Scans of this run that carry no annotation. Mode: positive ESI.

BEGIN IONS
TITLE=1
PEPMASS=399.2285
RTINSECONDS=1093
95.0301 476
123.1082 552
129.9864 428
148.8316 533
153.0741 428
160.9694 514
163.9832 438
164.9231 457
178.9628 457
197.1764 466
211.1922 418
243.0774 999
266.0832 561
287.0913 485
308.8661 514
333.1819 457
335.2537 476
338.3789 466
340.3583 485
351.8553 476
355.0770 409
357.1471 428
359.0635 485
371.3215 418
379.3136 466
389.0276 457
396.4348 418
397.3228 666
END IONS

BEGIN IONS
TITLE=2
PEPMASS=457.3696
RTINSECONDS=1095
100.0776 183
149.0233 196
150.1284 183
189.0125 166
190.1031 188
222.1895 214
255.8559 196
273.1863 170
274.1591 201
282.0383 188
315.1690 218
320.0535 170
340.2373 201
357.3493 214
371.1739 183
384.2548 131
387.4587 166
392.9628 218
399.2212 218
403.6795 218
414.9863 153
419.3318 214
448.1776 175
455.0379 179
455.3110 999
455.5560 170
455.8194 170
END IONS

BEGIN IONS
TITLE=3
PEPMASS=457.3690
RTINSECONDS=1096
128.9488 118
133.0952 141
134.1374 182
142.9993 124
151.8305 164
183.1188 124
214.0419 115
226.0391 113
232.2028 121
265.9727 127
266.9734 156
271.0046 139
283.1525 150
301.7751 118
318.1373 115
325.1224 121
341.2073 139
351.1461 141
382.0479 141
389.8876 176
397.3307 150
399.2094 144
411.3171 124
414.3177 118
418.1385 115
419.0099 127
439.9032 133
455.3121 999
END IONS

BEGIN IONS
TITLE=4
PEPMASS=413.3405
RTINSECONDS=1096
127.0442 894
129.0531 631
166.1233 526
188.0997 999
190.1745 460
210.9926 500
216.1172 565
221.1406 539
243.9451 960
281.0598 591
288.2389 486
313.2995 552
315.1552 539
349.1879 486
365.0049 671
365.3244 526
371.1545 355
411.1678 644
411.2909 394
END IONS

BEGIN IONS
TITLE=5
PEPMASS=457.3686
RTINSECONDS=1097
80.9550 134
120.9653 119
173.0196 155
210.9232 119
216.9227 119
217.1074 122
224.0179 125
241.9783 125
290.9926 170
294.1894 131
313.1587 131
344.2878 125
357.3532 125
373.8992 134
382.2932 134
385.1744 122
390.3477 125
392.4148 149
398.6967 122
410.2039 164
414.6946 131
429.3478 137
435.5270 125
454.1131 137
454.2870 122
454.7877 203
455.3089 999
455.6625 131
END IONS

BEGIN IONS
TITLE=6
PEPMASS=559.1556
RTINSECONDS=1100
161.0144 604
180.8764 591
248.1028 578
260.9167 604
299.0975 565
300.2038 631
310.2100 670
311.0027 670
346.6879 631
373.1016 999
389.1484 591
405.1237 578
442.1426 604
450.1552 736
455.3217 683
475.8177 565
478.1519 591
492.2726 697
500.7609 723
511.3089 710
516.1538 604
531.9083 670
536.4207 683
545.4379 631
555.3560 736
556.4014 683
557.3129 828
557.4356 854
END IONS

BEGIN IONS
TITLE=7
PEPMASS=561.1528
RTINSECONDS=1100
135.0052 38
143.0942 32
184.8895 40
203.0686 34
212.9975 31
295.2719 36
309.2222 40
329.2871 32
395.9387 42
419.3148 33
421.3550 38
426.9213 33
428.0364 37
429.3304 34
436.4569 34
451.9559 35
455.3217 36
481.0941 36
488.4251 46
531.4355 33
535.0848 40
552.5260 43
558.4348 60
559.1300 999
559.3804 390
END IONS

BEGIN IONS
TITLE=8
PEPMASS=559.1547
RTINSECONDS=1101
99.0151 455
144.0051 275
197.9732 324
223.9995 275
226.9432 310
252.8781 317
270.9517 283
271.9322 303
301.0661 324
303.1140 296
367.0261 303
373.0991 331
376.1377 413
437.3347 303
452.8661 317
489.8073 324
505.4751 289
509.9147 296
519.1470 289
522.1124 358
554.4036 379
555.3506 503
555.8618 999
556.3314 331
556.3642 400
556.9089 283
557.2753 283
557.4301 324
END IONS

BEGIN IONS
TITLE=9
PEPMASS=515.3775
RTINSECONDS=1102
102.1066 694
148.9478 680
158.9903 582
160.9235 707
169.9568 569
190.9631 569
205.1899 680
211.0876 596
217.1069 541
226.9530 569
243.9384 624
311.0062 624
371.1557 652
371.8692 610
385.8418 555
392.8202 804
447.9031 582
456.3160 624
473.7231 569
475.2765 804
492.8557 638
499.0432 582
503.1286 763
508.7613 638
511.3179 680
512.3321 999
513.3778 666
513.4286 999
END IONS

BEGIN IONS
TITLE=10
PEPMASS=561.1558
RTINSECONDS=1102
132.9894 80
191.1828 95
205.1871 70
217.1040 76
257.0827 72
258.0665 91
299.3075 93
349.2422 83
376.2265 80
385.1931 78
412.1402 93
431.1675 82
448.3286 87
455.3217 78
479.1534 87
496.3303 72
514.3738 74
529.4004 80
533.3368 76
542.4068 85
552.4792 72
556.5755 76
558.8221 72
559.1308 999
559.3129 104
559.3288 76
559.3813 610
559.4844 100
END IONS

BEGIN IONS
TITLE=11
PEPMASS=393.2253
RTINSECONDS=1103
134.9197 722
149.0328 646
158.9552 569
159.1134 553
164.9911 615
172.1120 569
172.9564 584
213.0120 646
267.1811 538
278.1640 799
319.9818 891
322.1072 538
326.2964 784
327.2246 692
338.6601 999
355.1549 753
366.0888 569
391.1613 599
391.1888 876
391.2382 630
391.3305 584
END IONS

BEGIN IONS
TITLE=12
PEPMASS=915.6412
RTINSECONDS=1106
158.9678 803
163.0005 696
335.2259 696
383.9597 785
404.9234 696
405.1478 731
408.3308 767
409.3167 731
440.3742 803
530.4037 909
533.2310 820
542.7731 731
607.4829 749
645.3578 874
646.3492 803
697.2397 731
732.8845 785
767.9059 856
775.4803 803
862.2816 696
864.5565 767
870.7121 749
879.2722 820
899.4642 803
910.6910 999
911.7960 892
912.5989 803
913.8710 714
END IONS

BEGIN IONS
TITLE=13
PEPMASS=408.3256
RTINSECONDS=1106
46.9933 53
65.8824 52
71.9698 52
85.0562 55
108.0450 58
136.0708 78
162.0896 66
165.1125 53
178.1178 108
179.1261 76
181.8870 65
192.1377 225
206.1507 249
207.1500 53
220.1661 71
221.1738 683
222.1802 162
235.1901 82
236.1603 252
237.1607 77
248.1609 116
250.1756 999
251.1802 223
266.1711 695
267.1785 161
362.3039 178
363.2996 63
406.2914 287
END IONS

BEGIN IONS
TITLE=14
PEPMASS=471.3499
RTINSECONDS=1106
149.1251 676
152.9112 600
173.0725 769
200.9492 769
226.9582 584
242.0706 676
284.0368 538
319.3092 753
350.4148 646
384.9744 553
405.3000 569
428.2877 630
428.7120 538
436.8187 692
453.3999 692
465.1634 630
468.3324 600
468.8106 569
469.2533 692
469.2802 569
469.3214 999
END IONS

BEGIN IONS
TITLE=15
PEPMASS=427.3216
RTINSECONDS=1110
188.9878 639
190.8832 533
196.9722 692
203.0576 519
204.8682 613
214.2130 666
215.1848 626
229.1466 652
307.3531 546
336.2693 519
337.3432 559
356.2965 466
356.9204 533
358.1472 599
371.2060 692
373.2757 519
374.8270 692
385.1924 839
385.2209 999
413.3336 479
424.3391 466
425.3442 572
425.3893 546
END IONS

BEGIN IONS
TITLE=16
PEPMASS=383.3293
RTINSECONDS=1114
116.0538 773
127.0442 725
155.1445 661
159.9131 935
164.8432 838
165.0861 628
188.1326 999
217.0820 693
218.0498 741
219.2181 725
232.8918 693
239.2123 935
252.8755 644
253.1446 693
253.8830 741
268.9805 757
277.0239 773
297.8294 757
303.7735 757
304.9054 709
323.2663 677
335.3032 661
338.2434 661
363.9298 677
367.3326 919
381.1818 773
381.2939 805
381.3327 903
END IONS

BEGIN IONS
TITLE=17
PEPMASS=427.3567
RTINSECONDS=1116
145.0221 915
174.0629 716
217.1100 766
226.1556 699
226.2154 632
226.9600 716
242.2536 999
244.1345 649
265.3010 632
277.1030 732
278.1775 782
292.8966 616
326.3074 583
340.3546 583
365.0806 766
366.3747 782
379.2169 682
382.9779 732
385.1750 749
407.2781 849
410.3203 599
421.0695 766
423.9480 682
424.4701 699
425.0444 799
425.3199 682
END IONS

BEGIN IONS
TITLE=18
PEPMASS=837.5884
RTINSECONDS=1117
121.0966 618
122.9809 591
165.8232 697
173.0743 999
214.1875 605
220.9068 605
236.1896 631
337.1429 578
364.2410 670
367.2403 697
378.3108 578
406.1345 710
418.2117 605
421.3557 683
432.3385 605
455.3097 986
456.2871 657
462.9347 591
469.3286 591
482.4185 618
490.3544 657
497.8132 710
531.3264 618
779.7552 591
798.8613 631
834.7227 644
835.4014 631
835.7625 999
END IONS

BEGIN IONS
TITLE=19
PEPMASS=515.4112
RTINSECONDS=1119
74.0617 596
113.0968 638
129.9840 596
153.0518 680
184.0167 777
221.9612 610
225.1124 763
297.2387 555
334.3088 569
339.1113 569
339.1406 652
340.1970 763
350.1733 555
359.2292 666
366.2417 666
409.3658 666
454.2911 596
469.3502 555
471.3444 555
475.2744 582
475.7648 777
476.2758 971
476.7734 610
480.1960 638
494.2936 555
512.3274 666
513.1792 791
513.3456 999
END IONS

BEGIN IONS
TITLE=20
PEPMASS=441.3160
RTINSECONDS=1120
99.0609 506
138.0591 645
144.9481 759
156.1353 455
158.9959 682
171.2076 556
184.8928 531
189.0155 594
197.1570 556
287.1253 468
287.2433 518
295.1873 632
301.9587 569
333.1712 518
337.2232 682
382.3519 670
385.3271 518
407.4076 480
415.9443 645
421.1929 544
422.3570 999
423.4261 556
438.3731 468
438.4564 493
439.1318 658
439.2903 556
439.3518 468
439.4646 518
END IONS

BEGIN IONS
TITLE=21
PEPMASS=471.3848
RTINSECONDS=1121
176.8604 281
217.1076 241
225.0082 211
239.1447 201
270.1996 246
271.1656 221
302.2078 276
365.3134 196
370.1453 201
373.2072 176
374.3154 206
388.1765 176
402.3736 251
406.2795 196
418.0659 176
427.3257 336
429.2286 186
432.2606 176
452.2705 261
453.3250 201
469.2469 176
469.3300 999
469.3993 191
END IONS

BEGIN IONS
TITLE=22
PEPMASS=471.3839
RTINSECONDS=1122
135.0311 259
180.0883 409
185.0768 240
190.0951 246
217.0959 506
242.1303 279
304.9160 253
322.2010 279
332.1766 279
333.2439 246
336.2590 253
365.1461 279
396.3638 266
401.1170 279
446.2170 227
447.2392 331
468.4631 318
469.0965 298
469.1743 182
469.2555 279
469.3007 389
469.3312 999
END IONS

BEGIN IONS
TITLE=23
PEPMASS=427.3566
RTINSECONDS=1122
47.0412 672
109.1040 818
121.0552 781
122.0602 999
139.1017 745
147.0307 690
149.1329 818
165.0836 781
173.0852 945
198.8148 654
234.1116 781
254.9085 763
259.1683 781
265.8724 654
297.1568 818
314.3717 890
316.1882 654
317.9602 745
351.2883 708
371.2680 836
407.2871 763
408.2436 745
421.0459 962
424.3809 781
424.4481 708
425.1808 690
425.3737 745
425.4574 962
END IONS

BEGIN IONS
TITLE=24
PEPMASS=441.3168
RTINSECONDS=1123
107.9664 443
139.1344 443
145.0102 401
181.0159 432
183.8979 412
184.9009 597
190.0729 422
223.7825 401
229.1677 443
241.2078 412
245.2710 463
251.1250 474
271.2339 556
277.9818 577
296.2650 463
339.1735 391
359.3498 401
363.8080 484
371.1573 638
377.2044 504
381.2974 401
383.3560 422
383.7068 391
386.2803 484
422.3588 432
438.2435 999
438.7613 432
439.3685 443
END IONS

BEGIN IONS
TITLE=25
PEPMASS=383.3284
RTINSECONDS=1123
68.0568 779
111.0425 819
181.9517 819
301.2151 999
313.3275 719
321.1653 739
336.6637 839
343.1437 739
350.9669 879
363.2919 879
368.7407 759
380.6836 759
381.1976 959
381.3362 779
END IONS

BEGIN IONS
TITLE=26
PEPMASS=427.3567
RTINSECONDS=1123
119.0466 734
133.0033 755
163.1075 938
170.1179 713
173.0823 857
176.1303 836
179.8210 836
281.2099 836
302.7507 897
306.1192 755
319.3524 857
349.0716 999
368.2555 755
385.2093 836
402.9640 775
409.3858 734
413.2932 999
415.7975 755
425.1961 836
425.2735 938
END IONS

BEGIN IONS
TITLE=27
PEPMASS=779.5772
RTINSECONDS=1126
123.0627 816
207.9969 583
217.0987 666
247.1483 749
255.0833 783
275.2150 683
277.1897 666
295.0984 666
299.2670 799
339.2839 649
361.2733 683
455.3103 616
456.2365 766
485.8919 633
487.2660 850
488.8401 716
558.6732 999
568.2922 733
569.2889 833
569.8019 683
631.4153 666
667.4742 733
671.5529 616
691.8916 616
712.5764 633
738.1981 649
776.6339 683
777.0242 600
END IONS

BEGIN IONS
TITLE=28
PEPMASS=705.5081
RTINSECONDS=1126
158.9682 771
161.1109 806
162.0444 753
181.1635 771
184.8846 806
208.1174 876
265.9600 771
277.1334 859
321.1729 771
333.3165 859
355.0771 981
357.2519 964
371.1069 701
375.2361 894
387.2555 701
407.1986 999
419.3160 928
431.0819 789
443.2064 771
450.7775 841
480.1530 894
532.1501 719
535.9154 701
550.4150 753
563.3496 911
655.7561 894
684.5037 824
703.4880 771
END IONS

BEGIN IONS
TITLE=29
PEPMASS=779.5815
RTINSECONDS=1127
217.0254 761
239.0984 777
254.1717 999
261.1231 634
262.1404 682
293.1322 761
297.9841 698
363.2089 793
365.2144 745
428.4576 682
478.3011 634
479.1634 729
486.2076 745
509.9160 634
513.4276 666
543.3589 698
547.5097 729
556.8258 809
561.9614 650
616.0759 809
618.4890 650
670.0835 650
748.7148 650
757.1818 682
775.5687 650
777.4734 618
777.5834 840
777.6677 729
END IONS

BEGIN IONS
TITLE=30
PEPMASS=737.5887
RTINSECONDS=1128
127.0454 157
181.9465 108
211.0043 115
217.0899 99
227.0218 99
263.2533 110
270.7362 99
317.2116 104
319.2354 94
319.2603 115
320.9767 92
321.1561 101
322.1401 97
323.2484 127
325.2764 94
389.2655 97
395.2744 138
396.2803 117
455.3271 97
492.2607 106
585.2841 115
669.4139 104
670.1093 94
694.4643 127
717.7762 101
734.5792 92
735.5215 999
735.7881 99
END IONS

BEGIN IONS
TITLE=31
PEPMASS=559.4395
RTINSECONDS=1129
143.9435 486
144.1608 607
193.0730 716
213.1201 648
234.0902 594
254.1337 635
279.1981 621
280.2066 500
290.1108 621
302.2181 581
331.1000 581
368.3362 554
373.2494 567
380.9560 486
387.3574 581
419.3079 648
422.8406 675
447.2981 540
456.5129 567
493.3389 500
498.3557 513
512.3776 513
522.2504 581
547.5006 500
549.1318 769
557.4388 999
557.4931 769
557.5683 527
END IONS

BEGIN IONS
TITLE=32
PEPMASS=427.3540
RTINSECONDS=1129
108.0100 513
142.0893 541
173.0747 486
196.1326 527
201.0295 680
205.1848 638
221.1852 708
226.9469 500
248.8847 583
265.1297 583
323.1344 694
327.2399 569
339.9845 666
343.2032 610
361.3073 527
369.2000 569
385.0067 597
401.1129 541
406.3798 583
425.2422 777
425.3425 430
425.3765 999
END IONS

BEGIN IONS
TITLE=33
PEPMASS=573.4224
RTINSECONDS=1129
157.0843 999
163.0569 812
173.0851 770
175.1283 770
188.9881 749
217.0958 791
235.1847 770
243.1471 895
247.1577 832
265.9730 812
266.1743 853
288.2020 895
301.2190 916
324.9110 937
341.0717 874
349.2135 791
350.2035 749
372.4001 916
383.2436 832
421.2174 791
422.2478 916
431.3299 791
480.7943 832
489.7628 728
525.9684 728
529.6492 916
558.4240 728
570.8619 770
END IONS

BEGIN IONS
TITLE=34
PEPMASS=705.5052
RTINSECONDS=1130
112.0727 922
159.1163 941
173.0714 807
174.0789 826
175.1388 787
179.1839 845
185.8954 787
186.1234 922
191.1833 768
224.1730 865
279.2313 768
285.0549 768
289.1895 941
290.2193 768
293.1323 961
339.2876 826
342.0206 999
391.1348 941
427.3256 749
437.1903 749
613.4853 826
657.5104 845
668.1685 903
685.6363 807
702.6271 787
703.4509 884
703.6280 961
703.7156 884
END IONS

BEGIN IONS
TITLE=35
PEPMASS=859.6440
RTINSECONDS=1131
175.1177 47
177.0086 52
177.1331 47
181.0831 67
204.1456 43
231.0096 58
284.9709 59
321.2870 45
329.8698 42
360.0675 51
383.2864 52
413.2209 45
427.2516 47
441.0189 52
441.1100 75
441.2975 999
442.3038 281
443.2952 191
487.4286 42
490.4167 43
570.3246 47
575.2546 42
612.9333 43
627.5254 41
776.6136 42
789.5683 41
855.8182 54
857.7406 48
END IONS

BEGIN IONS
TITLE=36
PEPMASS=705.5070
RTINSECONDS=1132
121.1052 777
147.0592 652
173.1606 555
195.0854 805
204.1507 583
232.9581 527
239.0978 611
266.0014 597
293.3087 583
298.9323 652
353.3119 583
359.1418 611
371.1085 999
372.0842 611
393.2581 583
407.2135 611
419.3066 791
433.2570 624
433.7538 652
442.2808 611
445.3626 624
502.6957 541
504.4018 652
533.3322 583
642.5144 569
646.3694 597
703.1216 597
703.5304 555
END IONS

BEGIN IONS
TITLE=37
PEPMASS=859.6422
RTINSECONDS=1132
183.8194 66
219.1972 50
256.1581 47
305.1584 50
315.1552 106
317.1683 53
332.6945 47
359.1720 48
371.1672 50
389.2701 52
394.0914 50
419.2985 48
433.5098 48
436.3073 50
441.2960 999
441.4041 52
442.3018 439
443.3029 160
456.3075 47
459.3097 56
538.8666 48
693.4034 47
693.4558 47
726.8033 47
782.7190 48
783.0141 66
795.7486 50
857.1404 47
END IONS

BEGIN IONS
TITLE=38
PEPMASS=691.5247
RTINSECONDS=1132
125.0152 493
177.1061 493
217.1040 873
229.1372 708
231.1542 493
273.1841 493
277.1723 493
311.2906 443
334.8835 746
351.1342 557
355.2711 784
367.4190 544
372.1149 506
373.0945 519
373.1483 569
373.2791 468
385.1814 531
391.2203 594
441.2893 557
442.3059 633
471.3436 531
596.6234 506
622.4286 519
641.9848 519
652.9896 468
687.4782 506
689.5045 506
689.6059 999
END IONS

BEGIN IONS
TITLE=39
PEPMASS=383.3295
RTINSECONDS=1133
111.0298 843
123.1175 703
145.9630 640
158.9552 671
169.0524 952
195.0993 624
207.0988 671
223.1009 874
227.9518 781
228.0870 687
257.1241 624
270.0613 718
277.1060 656
283.2122 687
294.2229 671
298.1070 656
313.9369 703
314.8544 687
333.7299 828
338.3457 999
341.0633 624
345.0741 640
345.2068 765
363.2155 703
369.2448 687
376.8445 718
381.2163 921
381.3050 812
END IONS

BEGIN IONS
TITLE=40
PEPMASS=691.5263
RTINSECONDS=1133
117.0914 945
123.0910 726
167.0838 963
216.9281 799
218.1110 817
225.0642 708
227.9908 890
232.9277 708
236.9883 708
261.2254 708
271.1581 817
284.0368 691
295.1441 927
339.2830 708
387.0273 817
412.8476 691
419.2863 691
447.1621 854
447.2042 726
478.0127 854
524.3523 745
571.4548 854
584.0170 763
626.2031 799
636.3894 999
687.5214 781
687.6098 726
687.8123 872
END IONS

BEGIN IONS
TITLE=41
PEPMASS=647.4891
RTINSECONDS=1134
173.0689 661
175.1304 544
213.0381 514
217.1043 999
227.9578 544
269.7507 661
315.1017 750
355.1211 779
367.2893 573
382.2262 558
441.3153 426
465.2235 617
488.2668 647
499.4479 676
513.6248 837
544.9825 617
545.1033 558
577.1545 544
580.4584 603
598.5208 573
620.6573 632
627.5436 632
644.3773 588
645.4969 764
645.6216 456
END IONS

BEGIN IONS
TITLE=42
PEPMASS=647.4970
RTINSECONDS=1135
135.1120 505
148.9652 435
159.1138 505
168.0632 588
173.0831 576
217.1009 999
218.1068 552
242.1023 459
247.1576 459
254.2511 482
312.3141 470
352.7183 470
371.1528 482
394.9701 482
431.2224 482
496.3272 541
519.6337 552
533.4026 529
541.0834 470
554.5317 494
568.9659 517
585.8959 541
600.5253 494
601.4329 447
613.8796 635
638.2502 788
645.3768 541
645.5651 694
END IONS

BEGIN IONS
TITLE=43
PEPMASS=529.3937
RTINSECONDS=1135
48.9521 554
120.9522 542
195.1026 433
226.9498 433
250.1013 518
250.1800 650
258.9504 746
276.1534 481
279.1016 506
282.2793 493
287.2432 481
400.6545 530
405.7059 518
440.1140 385
459.2896 481
468.9799 433
482.8038 445
487.8065 457
488.2675 566
488.7784 506
489.2758 457
501.9298 554
506.3629 445
512.4518 397
513.4593 999
525.8223 614
526.8405 421
527.4019 349
END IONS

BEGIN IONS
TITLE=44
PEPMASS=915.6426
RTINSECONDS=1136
95.0865 759
151.1475 506
173.0802 533
191.1809 626
201.9876 693
208.0489 546
300.7257 586
303.1223 613
311.2639 520
325.2731 799
328.9854 573
371.1689 506
411.2093 506
413.2815 706
497.3085 533
499.3785 506
499.4368 666
501.3067 626
539.3173 520
571.3004 560
632.5372 599
721.4616 506
739.5464 520
833.7307 640
870.1994 573
911.6606 999
913.1852 520
913.5654 520
END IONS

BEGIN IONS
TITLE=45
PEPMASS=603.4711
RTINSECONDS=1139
99.0627 532
117.0894 510
173.0751 999
185.1198 510
217.1042 543
251.1280 619
282.8744 532
328.2518 510
341.0233 424
348.2985 532
379.3372 445
381.0952 445
387.1021 445
397.7114 424
426.9794 662
429.7929 510
451.9268 608
454.2399 424
455.2651 456
456.0147 608
456.2740 489
514.6046 467
524.4714 467
545.5640 456
570.5804 478
573.8749 434
583.2868 521
600.5391 500
END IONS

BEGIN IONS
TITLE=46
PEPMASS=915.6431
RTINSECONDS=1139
212.9600 685
251.2353 630
277.9220 534
321.1937 575
395.2701 999
411.3330 644
413.2844 739
415.2983 575
433.3528 644
455.2663 547
475.3487 726
482.3571 547
497.2314 671
497.3513 520
499.3817 889
543.4277 616
563.2636 739
685.1483 547
699.4180 561
716.4854 561
787.6332 561
876.7374 534
911.5778 534
911.8690 547
912.4948 671
912.8171 520
913.2345 534
913.6999 547
END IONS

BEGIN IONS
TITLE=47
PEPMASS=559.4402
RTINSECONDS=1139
111.1201 564
141.1653 580
155.1022 661
157.0216 661
200.1103 934
216.9225 677
217.0992 661
278.2738 854
279.1809 854
306.2654 757
313.2957 645
315.1056 645
342.0863 629
407.2863 580
414.9618 790
432.4004 757
442.7921 580
443.3116 580
512.6064 999
520.3546 580
521.8265 709
535.0256 580
539.4449 629
541.0779 725
541.3604 645
543.4370 645
555.8339 774
557.4713 645
END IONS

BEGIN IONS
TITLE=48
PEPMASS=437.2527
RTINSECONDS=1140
60.0331 461
95.0299 781
125.0799 564
133.0951 615
173.0848 551
233.9863 461
253.8890 641
272.0244 525
272.0703 448
281.2432 474
283.2729 487
299.7487 589
315.1515 833
315.3176 487
338.2906 679
339.3530 666
350.4115 500
357.1422 474
357.3495 871
371.1676 461
375.3743 461
385.4084 538
413.4307 487
421.3615 999
425.7834 628
428.4200 615
435.2446 461
435.3457 653
END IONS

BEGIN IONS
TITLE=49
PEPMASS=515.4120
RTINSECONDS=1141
149.0542 620
159.0777 775
173.0841 879
176.0371 792
189.9925 706
217.1092 758
226.9396 758
241.1264 758
251.1775 637
257.1138 689
262.8613 896
277.1748 758
319.1270 775
367.1700 689
403.8057 723
408.1728 723
417.3190 620
422.3635 672
432.2993 689
474.2547 965
475.2651 861
476.2636 723
484.2716 637
496.3878 844
503.3147 672
512.5007 689
513.3402 999
513.4338 672
END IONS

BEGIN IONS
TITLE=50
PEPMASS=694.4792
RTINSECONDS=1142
124.1265 179
163.0740 226
171.0377 212
207.1902 226
247.0909 170
277.1358 188
279.1195 278
296.1237 217
312.2883 165
321.0788 193
325.1735 165
386.1854 207
414.9567 212
427.1922 207
441.2985 207
442.3137 198
481.3510 217
603.4235 165
628.7849 174
630.4678 193
646.9608 203
690.5753 146
691.4617 999
691.9692 339
692.4578 377
692.5037 302
END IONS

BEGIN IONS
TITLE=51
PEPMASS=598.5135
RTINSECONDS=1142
129.0708 699
173.0739 713
177.1111 713
188.0254 585
191.1495 556
210.9861 613
219.1054 685
271.2135 742
283.2636 642
297.2413 528
313.3309 613
314.1587 642
336.1517 699
357.1564 556
358.3610 742
417.3440 770
441.2846 571
464.7679 613
545.4697 528
561.3838 727
581.7146 671
582.4799 642
586.5441 685
595.5016 727
595.5681 628
596.4131 571
596.6031 999
596.9386 628
END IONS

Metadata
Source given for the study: Microbial and fungal isolates from lichen
Mass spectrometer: maXis
Title: Lichen isolates
